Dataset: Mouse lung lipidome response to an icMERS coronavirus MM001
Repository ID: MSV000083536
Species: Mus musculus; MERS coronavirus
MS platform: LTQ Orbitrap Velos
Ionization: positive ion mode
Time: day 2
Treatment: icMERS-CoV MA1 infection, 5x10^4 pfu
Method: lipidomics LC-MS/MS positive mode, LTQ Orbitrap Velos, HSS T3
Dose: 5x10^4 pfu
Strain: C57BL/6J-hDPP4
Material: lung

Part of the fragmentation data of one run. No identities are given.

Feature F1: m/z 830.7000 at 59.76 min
main peaks, over 20%:
184.1265	667.7761	668.7676	812.8656
other peaks, up to 20%:
444.4405	645.6070	666.8184	707.6782	771.6338	772.7957	787.7136	813.8177

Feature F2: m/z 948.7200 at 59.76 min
main peaks, over 20%:
95.0855	106.9292	107.0835	109.1007	123.1150	147.1154	184.0739	194.9948	264.2688	265.2727	277.2168	314.1500	391.0752	491.4630	606.6168	639.4911	641.0058	653.4719	655.4839	665.4368	667.4666	796.5939

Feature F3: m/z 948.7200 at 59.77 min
main peaks, over 20%:
930.8483
other peaks, up to 20%:
604.7535	605.7200	606.7096	624.6937	913.8716	931.7904

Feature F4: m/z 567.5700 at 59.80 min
main peaks, over 20%:
548.7344	549.7078

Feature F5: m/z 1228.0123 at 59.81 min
main peaks, over 20%:
521.5110	593.5455	602.5167	624.2842	628.7029	743.7990	763.8446	774.7856	788.9034	790.8142	808.0111	833.3806	839.8954	913.8491	960.9652	962.0144	1107.8158	1170.3087	1182.2067	1210.0924	1210.8651	1219.8409

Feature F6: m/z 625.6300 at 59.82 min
main peaks, over 20%:
566.7650	567.6381	569.5628	607.6721
other peaks, up to 20%:
295.2979	313.3203	327.3100	339.4110	341.3628	356.1388	369.2359	370.2672	590.7046	608.7311

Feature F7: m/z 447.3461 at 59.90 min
main peaks, over 20%:
85.1065	141.0828	289.1753	307.1902
other peaks, up to 20%:
149.0305	288.0982

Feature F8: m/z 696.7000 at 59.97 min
main peaks, over 20%:
397.3380	423.3688	577.5959
other peaks, up to 20%:
340.0858	599.6006	678.8086	679.7276	680.4355

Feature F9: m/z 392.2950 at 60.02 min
main peaks, over 20%:
294.3167	392.2939
other peaks, up to 20%:
295.3199

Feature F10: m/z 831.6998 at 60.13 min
main peaks, over 20%:
184.0299	416.3342	446.3831	447.3809	448.3882	647.6792	772.7423	773.6185	814.8090
other peaks, up to 20%:
185.0078	355.0880	385.3067	386.3142	387.3212	417.3698	533.4213	603.6277	649.6252	691.7162	797.7063	814.1001	815.8529

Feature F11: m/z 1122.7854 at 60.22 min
main peaks, over 20%:
352.4375	416.4243	476.4156	488.5514	489.6848	496.2639	500.3781	512.4341	539.4425	540.3235	607.6926	623.7397	637.7125	673.1542	736.8187	738.7010	981.0610	1073.0215	1074.8892	1078.9868	1091.1478	1104.9897

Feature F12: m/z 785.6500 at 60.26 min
main peaks, over 20%:
184.1096
other peaks, up to 20%:
644.8440	726.6904	767.8521

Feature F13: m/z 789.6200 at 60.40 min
main peaks, over 20%:
184.1064
other peaks, up to 20%:
185.0649	771.8510

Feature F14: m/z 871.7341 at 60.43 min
main peaks, over 20%:
686.6957
other peaks, up to 20%:
538.4686	685.7693	812.5364	813.6714	853.7990

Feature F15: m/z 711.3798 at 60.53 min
main peaks, over 20%:
337.3379	411.3421	412.3471	437.3506	438.3854	577.6124	578.5967	694.2910
other peaks, up to 20%:
319.3503	339.9995	425.4913	586.6630	587.6949	692.9756

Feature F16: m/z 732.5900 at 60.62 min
main peaks, over 20%:
184.0936	339.3561	340.3768	364.3224	365.3586	392.3821	393.3745	394.3842	591.6979	713.7496	714.7843
other peaks, up to 20%:
341.3736	366.3304	367.4127	368.4477

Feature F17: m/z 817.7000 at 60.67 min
main peaks, over 20%:
184.0733	185.0768	186.0776
other peaks, up to 20%:
187.0812

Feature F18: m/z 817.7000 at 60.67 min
main peaks, over 20%:
184.0836	185.0693	186.0893	799.8630
other peaks, up to 20%:
187.0720

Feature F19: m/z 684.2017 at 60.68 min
main peaks, over 20%:
149.0450	221.0843	225.0429	285.0099	341.0184	355.0703	359.0287	429.0887
other peaks, up to 20%:
167.0555	223.0636	239.0949	281.0514	299.0621	400.9849	418.9954	475.0038

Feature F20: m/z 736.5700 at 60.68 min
main peaks, over 20%:
184.0733	185.0769
other peaks, up to 20%:
186.0776

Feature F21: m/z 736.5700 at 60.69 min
main peaks, over 20%:
184.0233	185.0078	612.7272
other peaks, up to 20%:
186.0449	264.2447	437.4371	603.5849

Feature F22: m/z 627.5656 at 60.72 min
main peaks, over 20%:
293.2695	297.2955	311.2695	313.2662	341.3313	371.3610	385.3180	387.3337	571.5558	609.6381
other peaks, up to 20%:
201.2281	213.2426	215.1739	227.2838	269.2606	283.3180	295.2717	315.3041	353.3139	515.5272	535.6428	553.6559

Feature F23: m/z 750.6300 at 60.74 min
main peaks, over 20%:
184.0732	185.0769	626.5838
other peaks, up to 20%:
186.0775

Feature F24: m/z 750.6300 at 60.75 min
main peaks, over 20%:
184.0943	626.7370
other peaks, up to 20%:
185.0442	186.0424	390.4201

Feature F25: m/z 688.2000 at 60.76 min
main peaks, over 20%:
149.0450	221.0842	223.0802	225.0432	227.0393	342.0182	343.0155	344.0159	345.0134	355.0695	356.0706	357.0678	358.0683	359.0613	360.0292	361.0262	362.0258	363.0240	430.0900	431.0862	432.0861	433.0844

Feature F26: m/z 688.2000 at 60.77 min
main peaks, over 20%:
430.2749	431.1664	432.1580	433.1435
other peaks, up to 20%:
341.2372	342.2883	343.1845	344.1167	345.0555	355.1394	356.1093	357.1277	358.2147	359.1255	429.1989	670.6373	671.6826

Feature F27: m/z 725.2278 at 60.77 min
main peaks, over 20%:
361.3631	364.3394	365.3246	425.4054	451.4574	577.6375
other peaks, up to 20%:
362.4024	426.4263	452.4971	578.7383	627.7323	706.6848	707.6219

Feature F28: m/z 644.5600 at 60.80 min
main peaks, over 20%:
578.7362	580.8090	626.7554	627.7237
other peaks, up to 20%:
167.2102	190.9591	314.0791	348.1674	361.3738	411.4546	443.6602	445.4594	447.5405	459.4671	551.8564	579.7960	586.5923	608.9196	609.6443	612.4584	613.6608	614.9593

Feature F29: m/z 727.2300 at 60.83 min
main peaks, over 20%:
453.4065	454.3589	551.6317	552.6410
other peaks, up to 20%:
363.3342	364.2798	365.3492	366.4026	452.5151	475.4053	579.6765	585.6410	586.7282	596.8820	628.7324	708.8273	709.7860

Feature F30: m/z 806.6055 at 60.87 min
main peaks, over 20%:
392.3647	393.3625	446.4341	447.4338	666.7317	789.7424
other peaks, up to 20%:
184.0997	361.3509	362.2958	415.3671	416.3990	665.7069	748.6327	777.8969

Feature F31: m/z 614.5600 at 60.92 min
main peaks, over 20%:
314.3827	340.3807	341.4008	579.6867	596.8538	597.7037
other peaks, up to 20%:
315.3660	339.3983	578.7623

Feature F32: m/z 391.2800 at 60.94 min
main peaks, over 20%:
149.0234
other peaks, up to 20%:
167.0338	293.3028	391.2815

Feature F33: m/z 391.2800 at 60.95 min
main peaks, over 20%:
113.1359	149.0255	167.0540	261.1057	279.2512

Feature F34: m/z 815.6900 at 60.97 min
main peaks, over 20%:
184.1124	185.1035	797.8446
other peaks, up to 20%:
186.0809

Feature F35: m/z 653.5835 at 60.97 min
main peaks, over 20%:
355.3812	356.4019	380.4529	407.4462	408.4252	548.6124	576.6378	635.6868	636.6855
other peaks, up to 20%:
263.1968	293.3664	311.3376	353.4120	379.3609	382.4447	387.4234	547.6686	561.7313	579.8303	597.7253	618.5410

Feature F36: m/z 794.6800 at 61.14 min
main peaks, over 20%:
264.3112	265.3167	613.8051	614.7676	632.7858
other peaks, up to 20%:
184.0917	266.3099	378.3413	389.3768	406.3949	602.7615	612.7544	615.7849	616.7552	631.7753	653.6362	776.7540

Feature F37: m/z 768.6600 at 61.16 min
main peaks, over 20%:
264.3246	265.2979	586.7557	587.7319	588.6948	605.7333	606.7168	627.6476
other peaks, up to 20%:
184.0848	266.2868	575.7112	589.7234	590.7274	604.7341

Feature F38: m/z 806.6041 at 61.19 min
main peaks, over 20%:
387.3694	392.3638	420.4052	446.4279	788.7501
other peaks, up to 20%:
361.3542	415.4167	665.7028

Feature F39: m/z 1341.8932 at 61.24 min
main peaks, over 20%:
713.3507	714.5244	715.4623	759.5050	774.8867	849.2720	1139.0730	1201.9940	1324.1987
other peaks, up to 20%:
415.4184	440.2732	645.4824	652.8909	735.7823	742.3955	748.7320	777.1320	826.8712	981.9047	1039.8186	1305.5935	1310.2245

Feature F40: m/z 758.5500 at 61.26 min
main peaks, over 20%:
184.0392	617.7002
other peaks, up to 20%:
365.3149	366.4201	392.3529	393.3554	394.3721	420.3937	421.3911	422.4796	740.6775

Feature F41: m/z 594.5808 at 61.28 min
main peaks, over 20%:
576.7041
other peaks, up to 20%:
577.7634

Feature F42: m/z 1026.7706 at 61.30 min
main peaks, over 20%:
983.0551	991.9498	1009.0764
other peaks, up to 20%:
341.3659	388.4728	402.3923	404.4069	420.4342	422.3523	452.3987	558.7739	603.7861	608.6663	633.6235	638.6445	707.7626	786.9226	928.9928	967.0514	994.8641	1008.3584	1009.8293

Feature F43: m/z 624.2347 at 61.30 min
main peaks, over 20%:
149.0449	221.0842	225.0428	239.0947	281.0512	299.0619
other peaks, up to 20%:
147.0657	167.0554	207.0322	209.0114	227.0222	285.0098	295.1031	355.0700

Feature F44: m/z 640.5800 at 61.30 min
main peaks, over 20%:
95.0855	106.9476	262.2527	264.2692	283.2629	284.2679	311.2959	312.2970
other peaks, up to 20%:
107.0848	111.1031	121.8688	131.8488	201.9791	258.0211	260.7297	262.9150	303.2821	313.3048	360.7369	381.9229	537.8948	584.4284

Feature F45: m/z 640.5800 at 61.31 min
main peaks, over 20%:
339.2986	340.3254	341.3506	605.6511	622.8094	623.6550

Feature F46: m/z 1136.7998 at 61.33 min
main peaks, over 20%:
432.3627	510.3470	513.5233	529.6005	534.5381	538.6498	556.6097	575.6907	686.2436	697.8582	752.0382	768.8879	776.7607	910.8965	1101.5585	1119.0250	1136.8148
other peaks, up to 20%:
463.4845	503.5242	633.2848	683.5465	838.7087

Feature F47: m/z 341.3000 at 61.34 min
main peaks, over 20%:
95.1022	97.0951	111.0714	123.1332	267.2667	285.2799
other peaks, up to 20%:
83.1109	125.0868	137.1664	151.1433	153.0526	165.1796	323.3475

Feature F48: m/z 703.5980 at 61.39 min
main peaks, over 20%:
184.1102	364.3349	365.3910	685.7636
other peaks, up to 20%:
390.4622	447.5291	562.7115	684.9432	686.8550

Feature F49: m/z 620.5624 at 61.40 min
main peaks, over 20%:
602.6882
other peaks, up to 20%:
264.3241	590.7119	603.6100

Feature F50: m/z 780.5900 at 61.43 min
main peaks, over 20%:
392.3450	420.3731	762.6936
other peaks, up to 20%:
361.3276	389.3431	639.6862

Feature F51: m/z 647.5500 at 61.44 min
main peaks, over 20%:
287.3367	288.3438	289.3463	342.4074	343.4021	629.7045
other peaks, up to 20%:
189.2308	204.2353	269.3233	271.2950	361.3772	362.4115	363.3607

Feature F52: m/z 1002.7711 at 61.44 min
main peaks, over 20%:
577.8065	603.6935	967.9745	984.9215	985.9222
other peaks, up to 20%:
414.4191	419.4523	578.9021	579.7203	601.7991	625.6849	667.6858	669.8069	703.8457	711.7504	734.8594	788.9272	931.8497	942.8538	949.3094	949.9618	970.9478

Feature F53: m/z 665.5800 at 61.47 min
main peaks, over 20%:
342.3983	343.3831	609.5367	647.9925	648.7047
other peaks, up to 20%:
288.2782	289.2807	341.3887	344.3596	362.4013	363.3802	553.5472	608.5845	630.6829

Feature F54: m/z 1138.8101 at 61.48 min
main peaks, over 20%:
499.4302	514.5135	665.8748	777.7672	898.9781	1120.7533	1121.3845
other peaks, up to 20%:
453.3611	475.5089	504.3260	512.4641	528.5007	532.4333	538.6042	622.5582	623.7898	679.8271	872.8624	893.5908	1024.9601	1027.2917	1083.1932

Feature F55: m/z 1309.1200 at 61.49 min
main peaks, over 20%:
435.4770	693.4606	698.7882	1175.3164	1201.1906	1221.4296	1239.3861	1252.5819	1291.2286	1292.3774	1309.1029
other peaks, up to 20%:
528.4296	660.4490	668.7736	915.9928	921.3793	1033.3075	1051.8328	1119.3052	1196.2017	1196.9958	1250.4889

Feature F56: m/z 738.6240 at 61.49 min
main peaks, over 20%:
439.4291	465.4341	577.6591
other peaks, up to 20%:
440.0936	721.7751

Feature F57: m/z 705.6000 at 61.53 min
main peaks, over 20%:
184.1405	392.3610	393.4197	687.7430
other peaks, up to 20%:
185.1795	364.3347	365.4228	563.7068	564.7806	592.7833	645.7582	688.7252

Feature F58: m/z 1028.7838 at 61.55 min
main peaks, over 20%:
1010.9540
other peaks, up to 20%:
333.3095	402.3180	403.4622	404.4462	406.3292	577.6515	579.6480	605.6230	671.6107	762.6877	772.8734	788.7473	887.9795	930.9086	969.2175	970.9958	975.9209	993.9554	997.0813	1001.9022	1012.0117

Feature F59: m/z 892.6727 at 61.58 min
main peaks, over 20%:
184.0554	707.7738
other peaks, up to 20%:
493.5204	561.5608	603.6835	761.7708	825.7753	843.9000	857.7927	874.8431	875.8264

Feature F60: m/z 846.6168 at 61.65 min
main peaks, over 20%:
661.7649
other peaks, up to 20%:
547.4921	787.7036	837.1565	837.9591

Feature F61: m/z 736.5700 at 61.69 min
main peaks, over 20%:
184.0733	185.0770
other peaks, up to 20%:
186.0776

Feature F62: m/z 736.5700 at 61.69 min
main peaks, over 20%:
184.0824	185.0594
other peaks, up to 20%:
186.0461	426.4982	603.6219	612.7061

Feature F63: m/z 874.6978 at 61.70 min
main peaks, over 20%:
689.7861	733.7617
other peaks, up to 20%:
184.0311	603.6426	816.8193	839.7391	856.9955	857.8435
